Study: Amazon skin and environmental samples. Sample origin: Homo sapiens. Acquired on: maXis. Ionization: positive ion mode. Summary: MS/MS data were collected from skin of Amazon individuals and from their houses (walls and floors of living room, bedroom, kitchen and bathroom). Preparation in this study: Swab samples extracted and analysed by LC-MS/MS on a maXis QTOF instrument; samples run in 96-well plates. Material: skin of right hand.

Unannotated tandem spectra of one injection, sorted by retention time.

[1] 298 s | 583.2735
143.1079:12.2
149.0950:13.7
155.1085:18.6
161.1139:9.0
189.0908:11.7
211.0959:16.2
223.1830:11.6
274.1359:9.3
287.1602:12.7
381.1989:12.4
395.1638:13.7
396.1644:11.7
437.2069:14.6
563.3643:11.8
568.2480:10.0
574.8388:11.4
580.3476:10.4
581.2906:13.3
581.3217:20.1
581.3349:9.4
581.3738:17.1
583.2736:100.0

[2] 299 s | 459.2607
83.0500:56.0
109.1028:52.7
133.1001:51.9
151.1125:53.1
171.1014:35.3
192.0755:31.1
209.0792:32.0
209.1176:42.7
227.1278:86.7
245.1388:63.5
253.1461:100.0
255.1528:61.4
273.1559:31.5
273.1794:32.4
284.1867:37.4
289.1379:40.3
303.1602:32.0
424.2766:43.2
441.2577:68.9
442.2486:46.1
443.2505:41.1
457.2479:32.4

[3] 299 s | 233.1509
87.0425:23.4
97.9908:27.3
125.0969:21.5
142.9606:19.9
160.0358:17.6
162.9994:23.8
172.0951:80.9
173.1032:18.0
175.1125:21.9
176.0661:19.5
179.0622:27.3
190.1161:22.3
190.1682:18.0
192.0782:25.4
194.1004:34.4
199.0224:17.6
213.0863:22.3
215.1429:18.4
217.1507:17.6
225.9208:18.4
226.0822:22.7
233.1540:100.0

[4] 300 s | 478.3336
125.0990:51.2
127.0757:36.8
165.1280:43.3
167.1079:52.7
175.1624:37.8
192.1525:43.8
228.1132:38.8
259.0949:45.8
279.2016:36.3
285.1525:55.7
293.1801:63.2
298.2672:49.2
305.1953:49.8
316.2843:62.2
317.2868:52.7
320.0345:40.8
330.6843:38.8
393.2210:38.8
462.3185:44.3
475.2597:89.1
476.2647:100.0
478.3326:78.6

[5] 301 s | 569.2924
107.0889:5.9
157.1266:6.1
161.1340:5.9
171.1029:7.7
189.1184:5.6
211.0885:6.9
227.1275:6.0
251.1222:6.1
288.2932:6.2
379.2024:6.4
381.1888:5.9
383.2076:6.1
409.2095:8.1
415.2294:6.5
437.2087:7.5
551.3225:6.7
566.2860:5.8
566.3654:5.9
567.2786:8.6
567.3112:18.7
567.3607:6.5
569.2906:100.0

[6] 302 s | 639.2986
151.1137:12.3
165.0934:17.3
184.0740:16.2
190.0775:10.3
225.0729:15.7
227.1289:19.9
350.2053:11.6
359.1442:10.4
367.2100:10.6
413.9187:10.6
421.1820:11.9
437.2162:13.3
451.1863:11.6
459.3406:11.2
464.2664:10.4
496.2620:10.3
619.3160:15.2
623.3193:14.0
636.3902:15.6
637.3147:18.5
637.3989:36.5
639.2991:100.0

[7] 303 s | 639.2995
173.1319:13.5
189.1374:11.9
221.0911:11.6
227.1307:18.7
259.0054:11.9
275.1880:11.5
277.1923:11.8
290.1832:11.8
316.2927:13.6
335.2114:14.8
349.2015:16.5
353.2238:15.6
369.2052:14.7
437.2134:21.4
453.2131:13.3
521.2495:12.5
541.5693:11.6
619.3754:12.8
622.3200:13.3
637.3210:30.3
637.4016:14.4
639.2988:100.0

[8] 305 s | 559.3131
99.0550:34.8
125.0679:35.7
141.0888:45.5
155.1047:43.3
213.1106:38.8
223.1304:53.6
227.1267:100.0
228.1252:50.9
229.1172:35.7
245.1378:39.3
257.1508:36.6
316.2851:38.4
339.2234:44.2
369.2220:39.7
429.2451:41.5
523.3140:35.7
539.3114:34.8
541.3001:48.2
543.3171:47.8
556.3142:83.5
557.3088:38.4
557.3661:43.3

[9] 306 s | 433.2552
93.0732:14.5
125.0634:12.9
134.0706:26.3
139.0486:17.3
149.0981:14.3
199.1485:13.5
219.1208:12.5
225.1112:12.9
228.2002:13.5
237.1424:13.0
245.1391:16.5
257.1752:15.1
279.1232:12.9
289.1517:13.0
291.1559:15.9
303.0977:13.5
331.2119:16.9
342.2287:13.3
363.6908:14.7
392.2045:13.5
431.2362:25.1
433.2553:100.0

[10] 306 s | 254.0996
99.0801:41.4
119.0915:36.1
121.0980:28.4
135.1154:31.4
139.1133:35.5
140.0800:43.2
140.1200:39.1
151.0489:47.9
164.9901:35.5
172.0985:100.0
175.1492:30.8
191.0600:32.0
194.0759:31.4
200.0276:47.3
210.1335:32.0
214.1205:70.4
218.1625:33.2
221.0969:31.4
223.1205:29.0
232.1422:34.9
235.1445:32.6
235.2177:30.8

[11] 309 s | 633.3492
135.0831:36.6
151.1149:35.7
161.0988:36.1
171.1044:45.0
189.1141:63.5
197.1170:45.8
213.1112:37.5
227.1283:100.0
228.1309:74.0
295.1736:59.9
321.6726:36.6
333.1581:36.6
401.2113:37.9
433.2594:40.5
443.2365:37.9
445.2396:45.0
596.3173:37.0
597.3372:46.3
599.3420:35.7
615.3450:39.2
630.3392:43.6
631.3403:55.1

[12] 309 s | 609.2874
123.0397:9.3
125.0968:8.3
211.1405:7.7
267.1576:13.4
309.1731:7.6
333.1653:7.6
337.2238:9.9
349.2076:7.8
351.2129:8.1
365.1635:10.6
367.1835:8.5
377.2050:7.9
379.2137:8.1
403.1743:9.3
413.2221:9.4
421.1821:11.0
423.1963:11.0
435.1923:8.5
606.4028:14.5
607.3147:29.7
607.3658:8.8
609.2872:100.0

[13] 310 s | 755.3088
195.0958:8.8
195.1156:8.9
227.1225:8.6
253.1602:19.6
286.1201:7.8
355.2367:8.9
453.1890:10.1
481.2663:8.0
515.2288:13.1
530.5546:7.8
575.2540:8.0
576.2385:8.3
635.2639:14.5
695.2867:27.4
696.2926:22.0
697.2942:10.1
735.3934:9.5
751.4230:7.8
752.4476:8.1
753.3613:10.7
753.4350:8.8
755.3105:100.0

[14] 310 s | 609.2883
123.0798:6.8
149.0981:8.3
170.0822:5.3
171.1086:5.0
179.1126:5.4
197.0766:4.7
408.2515:5.5
415.1734:5.2
419.2381:7.2
421.1771:5.2
423.2019:6.7
435.1969:5.9
479.2318:4.8
495.2587:5.5
573.3428:4.8
575.2961:5.3
602.3281:5.0
604.3057:5.4
606.4007:7.8
607.2521:5.2
607.3080:12.8
609.2883:100.0

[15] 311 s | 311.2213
87.0538:49.1
96.0444:42.0
99.0464:43.2
99.0800:40.2
139.1145:40.2
165.1382:42.6
171.1183:60.4
177.1306:77.5
178.0738:39.6
195.1068:53.3
221.1915:43.2
224.0866:40.8
257.2230:42.6
275.2036:71.6
276.2000:39.6
284.1729:40.2
289.1342:39.6
291.1320:45.6
291.2084:40.2
293.2122:79.9
294.2122:45.6
309.2037:100.0

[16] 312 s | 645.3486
118.0632:41.9
125.0967:67.0
171.1014:48.2
213.1163:44.5
227.1261:71.2
251.1299:41.9
267.1607:79.6
284.1830:41.9
291.0642:47.6
295.2475:41.4
335.1846:48.7
351.1587:42.4
359.2198:42.9
387.2368:58.1
457.2411:100.0
458.2504:62.3
487.3035:48.7
569.2894:64.4
627.3334:60.7
629.3418:53.9
642.3754:48.7
643.3397:58.6

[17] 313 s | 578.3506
125.0952:34.3
171.1059:40.2
189.0967:44.4
227.1273:49.3
245.1358:53.9
251.1283:46.2
355.2086:54.9
387.2369:52.5
389.2383:36.4
415.2375:51.4
515.3279:37.8
521.3122:33.6
525.2988:66.8
543.3136:90.6
557.3275:36.7
559.3185:39.9
559.3273:42.0
561.3307:71.7
562.3329:33.9
575.3152:100.0
575.3449:45.1
576.3240:36.4

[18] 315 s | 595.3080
106.0799:6.4
137.0962:8.4
183.1256:6.8
205.1233:6.8
209.0784:16.1
239.1717:6.6
247.1275:8.7
249.1097:6.9
293.1333:7.6
325.1796:6.8
335.2200:8.3
341.2179:6.4
377.1942:7.5
397.2322:6.9
407.2036:9.4
409.2175:14.9
435.2039:12.1
479.2184:6.5
483.2525:8.9
592.3364:7.1
593.3300:21.6
595.3083:100.0

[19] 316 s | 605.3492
157.0857:43.8
191.1231:33.8
193.1250:41.2
227.1278:67.7
251.1250:40.4
291.1964:38.8
305.1777:37.7
369.2284:40.0
381.2269:59.2
387.2437:38.8
401.2141:50.0
415.2359:35.0
416.2407:36.2
431.2493:35.8
445.2483:47.3
587.3424:100.0
589.3243:42.3
591.3402:46.9
602.3278:35.4
603.3171:43.4
603.3840:34.2
605.3433:47.7

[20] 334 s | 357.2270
111.0805:60.4
127.1036:32.4
139.0871:32.4
143.0912:33.0
145.1053:38.5
149.1369:43.0
166.1027:42.5
167.1086:47.5
186.1566:42.5
199.1148:39.1
201.1481:35.7
227.2372:46.9
231.1013:37.4
241.1481:34.6
243.1466:33.5
264.1334:36.3
301.1866:36.3
321.2767:33.5
323.2582:36.3
338.2426:41.3
355.2828:45.2
357.2235:100.0

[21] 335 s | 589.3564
121.1002:42.6
123.0830:45.7
125.0975:53.6
159.1152:33.6
165.0937:52.2
171.1006:34.6
185.1171:48.8
203.1275:34.6
227.1306:100.0
228.1306:33.6
245.1397:36.3
401.2568:94.1
415.2325:43.6
429.2517:38.7
553.3306:94.1
569.3345:38.1
571.3460:36.0
572.3501:43.9
574.3509:37.4
587.3157:42.2
587.3666:46.4
589.3522:56.1

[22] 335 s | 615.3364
97.1032:68.4
125.0971:68.9
227.1252:100.0
239.1306:66.1
253.1413:92.3
271.1556:51.7
333.2122:50.5
351.2238:61.7
368.6856:55.6
397.2164:70.5
409.2198:71.1
411.2695:52.8
415.2325:48.3
441.2455:63.3
579.3189:57.2
579.4328:55.6
597.3227:100.0
598.3379:56.7
599.3367:77.3
612.3351:80.6
613.3088:50.0
613.3449:52.2

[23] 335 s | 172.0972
83.0517:30.7
109.0987:38.6
113.0944:29.5
114.0881:47.7
120.0371:39.2
137.0960:31.3
149.0204:21.0
150.0171:22.7
153.1303:56.3
154.0838:31.8
155.1096:39.8
156.0469:40.3
158.1249:21.0
170.0822:28.4
172.0995:100.0

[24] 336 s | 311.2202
91.0532:76.8
108.0980:52.1
127.0767:49.3
138.0614:63.7
141.1029:58.9
155.0749:57.5
155.1100:51.4
159.1259:48.6
179.1498:52.1
181.1243:51.4
195.1414:60.3
219.1119:52.8
242.1927:52.8
247.2119:74.0
249.2201:100.0
268.2580:52.8
277.2173:82.2
293.2094:84.3
294.2124:50.7
295.2190:64.4
301.1348:56.9
304.1506:54.8

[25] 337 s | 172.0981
85.0676:42.3
85.9555:45.1
87.0417:59.1
90.9792:43.7
99.0444:38.0
105.0667:35.2
107.0855:37.3
109.1007:31.7
111.0446:31.7
111.1200:40.8
114.0890:37.3
117.1104:50.0
127.0409:37.3
143.1149:44.4
150.0177:55.6
152.1503:27.5
153.0934:44.4
155.1046:100.0

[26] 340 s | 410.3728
95.0859:13.1
96.0892:13.9
107.0897:13.7
109.0696:12.9
111.1180:19.0
134.1005:13.3
156.1389:18.3
177.1253:12.8
191.1441:12.4
198.1314:14.8
210.1565:12.4
218.1595:13.1
261.1533:12.2
286.0292:13.7
300.2111:12.0
311.1454:12.8
328.1620:15.3
364.8670:14.8
377.3220:16.8
391.3427:16.6
408.2354:17.9
410.3707:100.0

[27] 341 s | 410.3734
113.1007:26.6
114.0583:24.2
119.0854:24.9
123.1184:24.6
127.0791:22.1
157.1140:22.5
165.1304:27.0
181.0841:22.5
193.1291:23.5
201.1434:28.7
202.0909:28.4
202.1530:24.6
211.0931:39.8
224.0835:22.5
245.1397:25.6
338.3361:26.3
367.3675:32.5
376.3194:52.9
379.6951:33.6
393.3443:31.8
394.3492:34.6
410.3706:100.0

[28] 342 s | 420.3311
109.1049:9.3
110.0692:6.5
111.0823:6.7
116.0736:9.3
118.0859:8.3
120.0662:12.5
121.1023:6.4
132.0670:13.5
144.0667:12.0
158.0874:6.4
162.0773:19.3
239.0892:6.5
307.1813:6.7
326.3075:10.2
334.2581:6.5
337.1151:10.2
366.3074:11.0
374.3233:8.5
384.3165:10.8
405.2339:6.3
418.1913:7.4
420.3314:100.0

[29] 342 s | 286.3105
95.0475:6.7
97.1032:12.9
103.0691:7.0
109.1007:8.5
132.0297:6.7
133.1055:7.0
135.0853:10.8
139.1192:8.0
165.0998:9.5
183.1230:7.3
191.1039:6.8
207.1784:9.7
213.1353:7.3
224.1371:8.1
250.2217:9.1
255.0816:9.6
258.2091:7.5
265.1391:7.8
267.1920:12.3
268.2721:7.0
269.2142:8.1
286.3109:100.0

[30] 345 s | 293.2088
95.0901:8.0
99.0464:7.7
125.0994:8.6
133.1009:7.9
136.9261:9.2
139.1122:9.1
145.0502:7.9
148.1190:8.3
160.0783:9.0
167.0674:10.3
171.0984:13.7
178.0950:8.3
221.1205:9.8
241.1234:7.6
247.1227:8.7
260.1647:7.6
264.1172:7.9
273.1885:8.7
275.2130:8.7
277.2145:14.1
283.1316:9.6
293.2077:100.0

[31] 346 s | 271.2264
81.0726:45.9
83.0862:41.5
97.0661:53.3
97.1004:100.0
109.1008:48.9
119.0829:45.2
129.0905:49.6
137.1349:74.1
139.1119:51.1
154.1382:49.6
161.1357:93.3
175.1519:45.9
178.1030:62.9
191.1810:45.2
207.0584:41.5
211.2155:50.4
214.0914:41.5
217.1941:65.2
236.2096:80.8
249.0157:47.4
253.1708:42.2
271.2244:64.5

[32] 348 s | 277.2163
105.0703:15.0
121.1009:24.6
135.1179:12.8
141.0936:12.6
145.1012:13.4
149.0223:21.8
149.1369:12.4
151.1514:14.4
152.1061:12.6
159.1139:18.4
163.1451:18.2
183.1338:12.0
184.0954:12.2
185.0218:13.2
191.1781:12.0
205.0863:18.0
213.0947:12.2
240.1150:12.2
259.2050:13.4
260.2051:21.0
261.2014:13.8
277.2135:100.0

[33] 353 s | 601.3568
111.0844:22.0
125.0976:57.5
133.0986:25.1
171.1028:41.6
187.1421:23.0
189.0509:22.7
227.1284:82.9
266.2084:22.0
285.1858:23.3
353.3094:27.0
356.2300:23.9
371.2370:45.7
397.2196:81.1
399.2242:29.2
413.2522:100.0
415.2347:46.9
416.2317:38.8
425.3384:34.8
443.2126:27.0
583.3414:80.4
585.3276:25.5
599.3064:27.6

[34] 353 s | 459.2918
93.0713:13.8
161.0834:7.9
170.0925:8.1
172.1000:7.8
175.1496:7.7
177.1252:10.1
179.1098:13.1
185.0881:8.6
211.1396:8.3
219.1413:8.3
222.9837:7.3
249.1473:7.7
287.1451:8.3
289.2354:7.6
305.1394:8.5
439.6914:7.5
441.2894:7.3
441.3270:10.7
443.3114:9.6
457.2561:18.4
457.3170:11.7
459.2905:100.0

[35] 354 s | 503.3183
120.0871:12.0
123.0806:13.5
157.0567:11.9
157.1265:12.4
159.1164:14.9
193.1125:11.5
213.1091:12.7
225.1889:12.0
231.1708:11.5
239.1609:12.0
253.2148:12.2
305.1596:11.5
313.2352:11.7
355.2701:11.5
423.3246:16.4
441.3359:32.7
449.3104:11.5
469.3171:13.5
501.2755:11.5
501.3205:19.5
501.3651:19.7
503.3183:100.0

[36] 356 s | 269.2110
95.0834:36.6
97.1009:36.0
99.0444:41.6
99.0780:69.6
109.0992:66.5
128.9977:39.1
135.1153:54.1
137.1332:37.3
153.1277:42.8
155.1030:46.0
171.0844:35.4
178.1386:35.4
183.1122:36.0
184.0711:38.5
211.1316:36.0
213.0975:38.5
223.2046:59.0
251.2021:100.0
253.1793:39.1
253.2148:41.6
267.1953:40.4
269.2142:88.2

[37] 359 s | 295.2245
93.0713:29.2
95.0940:29.2
97.0660:32.9
121.0717:36.1
123.0815:31.0
149.0301:37.5
151.1172:30.1
153.1254:31.9
161.1365:29.6
162.1348:31.5
163.1474:31.0
171.0974:40.3
177.1676:74.1
202.0853:31.9
207.1367:31.9
219.1620:41.7
237.2220:30.6
261.2156:42.6
277.2163:48.6
277.2443:27.8
280.2355:31.9
295.2232:100.0

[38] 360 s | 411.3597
97.1013:33.5
111.1159:27.9
139.1000:25.5
163.1515:29.9
193.0933:29.1
193.1271:25.5
195.1124:29.1
209.1950:25.5
223.1461:51.4
227.0784:30.7
249.2227:29.5
295.2377:25.9
333.3103:26.3
351.2499:25.9
358.3308:25.9
376.3199:60.2
378.1725:29.5
387.1501:44.6
389.1709:34.7
395.3219:25.5
405.1562:25.9
411.3544:100.0

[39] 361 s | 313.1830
91.0576:25.1
93.0329:21.6
95.0881:22.5
104.0178:19.6
109.1018:34.6
123.0837:30.5
125.0957:19.3
127.1148:20.2
135.1052:17.6
167.0699:19.0
177.1623:18.2
181.1242:18.4
185.0294:30.8
211.0825:19.3
229.0658:18.4
251.1155:21.3
265.2200:19.0
271.1418:22.2
275.1239:19.0
293.2054:29.4
296.2978:21.0
313.1799:100.0

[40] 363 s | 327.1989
91.0566:65.3
98.9830:26.0
105.0690:32.6
107.0484:19.8
115.0754:19.2
121.1045:20.7
125.0655:22.8
127.1125:19.2
185.0281:32.0
187.0336:20.7
199.1324:20.4
211.1113:31.7
229.1861:19.5
251.0430:26.3
267.1735:34.7
285.2781:29.6
296.2887:26.3
301.2105:24.9
317.1846:20.7
325.2505:20.4
325.2708:32.0
327.2018:100.0

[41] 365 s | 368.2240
91.0554:21.5
123.1190:5.4
125.1011:5.5
131.0760:6.0
131.0886:6.2
167.0211:5.9
171.0200:6.4
177.1305:5.6
199.0979:5.8
207.1756:5.5
213.1672:5.3
277.2201:6.8
284.3069:5.6
309.1931:7.6
315.6959:6.9
327.1981:100.0
328.2013:24.3
329.2035:8.3
345.2089:86.6
346.2125:18.7
347.1946:9.7
352.2515:6.8

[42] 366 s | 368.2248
91.0562:11.1
105.0703:10.2
135.1246:4.2
136.1062:4.1
147.1187:5.4
159.0080:8.6
171.0116:6.4
180.0636:4.2
183.1203:4.6
185.0242:9.6
193.1430:4.4
211.0219:4.2
223.0788:4.4
311.2271:4.2
327.1990:100.0
327.3835:4.5
328.2029:30.3
329.1935:7.7
334.2512:4.4
345.2078:65.5
346.2093:15.3
351.2572:5.6

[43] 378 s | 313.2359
81.0708:14.8
91.0543:15.8
109.1062:17.2
111.1222:12.4
127.1136:23.9
135.1175:13.0
136.0483:13.2
139.1156:13.6
143.0841:13.8
180.1464:12.2
237.1853:13.4
237.2249:13.0
254.2474:14.4
273.2543:13.8
284.3004:15.0
295.2198:18.5
296.2458:13.4
302.1777:13.2
308.7968:12.6
309.1812:12.4
311.2599:12.8
313.2326:100.0

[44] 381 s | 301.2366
88.0396:53.6
98.1068:50.0
107.0875:47.1
109.1076:44.2
129.1287:44.9
147.1262:57.2
149.1310:48.6
159.1250:59.4
166.1718:46.4
171.1337:61.6
179.1071:51.5
191.1780:50.0
209.1851:100.0
213.1497:49.3
227.2000:44.2
229.1500:43.5
231.2221:42.7
246.0722:44.2
258.2473:49.3
261.2109:47.1
283.1539:44.9
285.1833:50.0

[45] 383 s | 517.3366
111.0802:56.7
117.0953:37.2
121.0651:36.7
125.0944:45.1
157.0841:32.6
165.1304:33.5
167.0949:36.7
227.1262:34.9
245.1380:70.2
279.1947:33.5
329.2349:36.7
355.2180:67.0
357.2294:52.1
363.2622:31.6
371.2441:35.4
373.2194:70.7
375.1686:32.1
405.2769:36.3
405.3281:32.1
481.3586:68.4
499.3156:100.0
517.3395:45.6

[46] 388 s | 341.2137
81.0671:30.8
83.0861:37.2
91.0536:72.8
99.0819:28.4
109.1019:44.4
135.1171:26.4
140.1151:30.4
151.1520:28.0
163.0752:29.6
173.2101:32.8
181.0573:35.6
181.1268:27.2
185.0325:25.6
195.0532:31.6
213.0583:34.8
263.2350:61.2
298.2815:44.0
301.1409:38.8
323.2822:27.6
324.2897:32.8
339.2865:35.6
341.2135:100.0

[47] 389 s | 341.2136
85.1005:17.6
91.0549:17.8
105.0703:11.8
121.1023:10.9
133.0275:10.9
159.0085:27.1
169.1224:10.9
173.0401:10.9
187.1586:13.8
199.0398:16.2
203.0953:10.7
245.2278:17.0
280.2678:12.5
285.2461:11.5
291.7019:11.2
301.0725:11.0
301.1417:20.2
312.1277:11.0
323.2621:24.6
324.2912:17.1
339.2793:16.0
341.2136:100.0

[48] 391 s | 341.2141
91.0547:40.5
105.0717:26.9
109.1027:24.3
152.1550:12.6
165.0894:12.6
171.0127:22.4
171.1128:13.0
182.1932:12.8
185.0279:12.1
213.0578:12.3
263.2370:18.3
263.2808:18.3
283.2584:12.6
301.1399:73.9
302.1412:21.2
305.2469:17.9
306.2480:19.3
322.2463:20.6
323.2220:12.8
324.2085:13.8
339.3319:14.6
341.2130:100.0

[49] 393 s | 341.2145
85.1049:4.2
97.0659:5.1
105.0704:4.8
107.0854:5.4
108.0855:4.5
109.1023:4.9
133.1031:4.2
134.0221:4.8
149.0591:5.1
155.1448:5.7
185.0266:6.1
249.0436:5.1
279.2278:5.6
283.0511:4.7
301.1413:100.0
302.1441:25.7
303.0813:4.2
305.2469:7.2
321.2764:4.2
323.2285:4.9
323.2646:11.4
341.2148:44.2

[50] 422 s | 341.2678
93.0722:17.9
95.0876:48.1
99.0820:28.5
121.1011:34.0
153.0958:21.3
165.1279:27.5
171.1208:19.4
172.0895:18.9
173.1369:21.6
177.1676:19.1
211.1807:19.1
213.1730:17.1
225.1889:17.6
231.2161:41.9
298.2677:38.2
299.2804:25.3
301.1415:25.3
323.2607:39.7
324.2593:36.5
339.2437:33.5
339.3329:17.4
341.2691:100.0

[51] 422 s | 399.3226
84.0584:36.9
95.0862:37.4
125.0967:32.0
129.0203:36.0
133.1032:60.3
135.1161:54.9
178.9662:37.4
191.1789:100.0
192.1875:82.4
203.1869:41.0
207.1383:55.4
207.1770:37.8
210.1650:37.4
224.1133:40.1
243.2116:32.9
251.1691:32.4
257.1910:36.5
271.1549:36.0
271.2237:33.3
303.2289:44.1
339.2598:43.7
352.3508:55.8

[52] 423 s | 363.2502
89.0610:13.0
94.0751:11.2
125.1345:10.1
134.0913:10.2
178.0101:13.0
179.0859:12.4
191.0682:10.1
218.1008:12.2
239.2287:11.3
250.1305:11.5
265.1294:11.5
288.2086:12.6
311.1593:11.0
320.7887:10.2
323.2395:10.6
334.2036:10.2
338.1877:14.4
344.2506:9.9
348.1196:10.2
361.1940:15.9
361.2315:21.9
363.2487:100.0

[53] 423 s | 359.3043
96.0892:28.0
106.0550:36.0
110.0955:30.1
113.0986:33.9
121.1038:54.0
127.1180:32.2
135.1206:32.2
147.1154:39.3
165.1637:33.1
168.1071:29.7
175.1097:28.4
177.1570:28.4
185.1327:32.2
297.2320:45.2
299.2711:81.2
300.2772:39.7
301.2866:29.7
316.3035:49.8
318.1805:28.4
323.7186:29.7
357.2643:74.5
359.3067:100.0

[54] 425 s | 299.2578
81.0690:46.5
94.0751:47.1
97.1003:75.5
98.1029:42.6
109.1030:60.6
121.1014:51.0
137.0964:38.1
141.1313:42.6
149.1334:46.5
167.1420:38.1
195.1818:45.2
199.1821:45.2
221.2329:40.6
223.0640:39.4
245.2265:45.8
252.2511:41.9
257.2456:100.0
263.1618:41.3
263.2359:91.6
275.2508:45.8
281.2466:58.7
299.2617:58.7

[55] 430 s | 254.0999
81.0672:11.0
83.0880:10.7
87.0464:31.6
93.0732:17.2
98.1049:13.8
101.0588:14.1
112.0819:20.3
123.0793:17.8
123.1102:14.7
133.1010:13.8
172.0979:100.0
173.0962:22.3
174.1613:20.1
194.1971:15.0
199.0727:15.5
213.1180:13.8
217.1907:21.5
225.0816:18.1
231.0681:13.0
237.2189:14.7
252.1730:11.9
254.0976:93.5

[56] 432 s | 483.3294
91.0551:10.3
107.0506:10.9
123.1182:13.8
129.0587:11.2
155.1467:10.3
177.1129:20.2
183.1095:9.5
183.1391:12.4
190.1158:10.3
191.1094:9.7
211.0277:10.3
213.1527:9.8
253.2244:9.7
283.1746:14.9
291.2032:12.1
343.2996:9.5
425.3741:10.0
465.3703:13.4
469.3322:12.2
481.3144:25.0
481.3679:15.9
483.3268:100.0

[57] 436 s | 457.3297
95.0861:44.1
121.1027:29.3
123.1162:36.4
135.0454:41.2
135.1176:22.2
153.0537:24.1
173.1318:20.6
187.1562:20.6
197.1309:41.4
233.1901:25.6
235.1338:17.9
253.1648:26.2
275.2758:23.3
299.1821:26.2
311.2471:19.3
383.3308:18.9
411.3239:22.7
421.3405:22.7
439.3170:18.3
455.2771:24.3
455.3424:46.1
457.3270:100.0

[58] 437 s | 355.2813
83.0499:7.1
95.0841:8.3
124.1203:6.7
151.1124:6.7
151.1518:7.0
189.1670:9.4
192.1856:7.1
245.2269:16.8
246.2315:12.2
263.2352:18.9
265.9686:7.5
272.1396:7.0
309.2932:6.6
317.2805:6.7
323.1932:6.7
330.2903:6.9
331.2339:7.0
331.3068:11.0
332.3036:9.2
337.2052:6.7
349.2149:6.7
355.2810:100.0

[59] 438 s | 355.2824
99.1146:9.9
109.1016:17.0
123.1181:12.0
131.0858:10.0
133.1056:15.9
134.1074:9.9
142.1344:10.0
148.0803:10.3
155.1096:11.1
157.1191:10.0
179.1871:11.1
213.1877:12.4
217.1213:11.1
219.1326:10.0
245.2245:14.7
246.2316:12.3
263.2363:29.7
295.2783:11.1
296.3382:11.2
331.3027:24.9
338.3341:10.9
355.2787:100.0

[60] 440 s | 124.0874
91.0247:8.1
124.0868:100.0

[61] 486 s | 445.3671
95.0861:21.0
99.1175:20.5
111.1219:18.7
137.1330:30.6
153.0908:27.2
163.1512:18.7
173.0984:41.5
233.2293:29.3
235.2430:18.7
240.1824:25.1
241.2002:18.9
245.1528:26.2
255.1756:22.5
331.3129:18.9
341.3203:21.2
351.3052:21.0
409.3435:37.0
425.3735:26.7
427.3585:54.4
428.3569:23.6
442.3228:20.5
445.3641:100.0

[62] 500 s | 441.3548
81.0708:4.5
107.0917:6.5
123.0811:4.5
123.1155:4.2
160.0959:7.0
165.0896:3.8
170.1055:4.1
193.1275:5.1
223.1561:3.8
230.2016:4.4
241.1019:4.1
245.1470:3.8
248.2477:3.7
261.1898:3.8
269.2303:3.7
273.2214:3.8
326.2955:3.8
423.3613:4.4
438.3482:4.8
439.3461:8.5
439.5046:5.2
441.3556:100.0

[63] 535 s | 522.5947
101.0747:2.3
191.1780:2.8
225.1113:2.6
254.2535:2.2
263.1584:2.2
270.3130:13.9
271.3157:4.2
282.1355:3.2
298.3474:9.8
323.7292:2.5
357.2626:3.2
381.3416:3.0
389.3118:2.4
457.3610:2.2
466.8439:2.6
467.3318:2.6
481.3654:2.6
506.4862:2.4
519.3765:2.2
520.5493:2.2
520.5845:5.5
522.5961:100.0
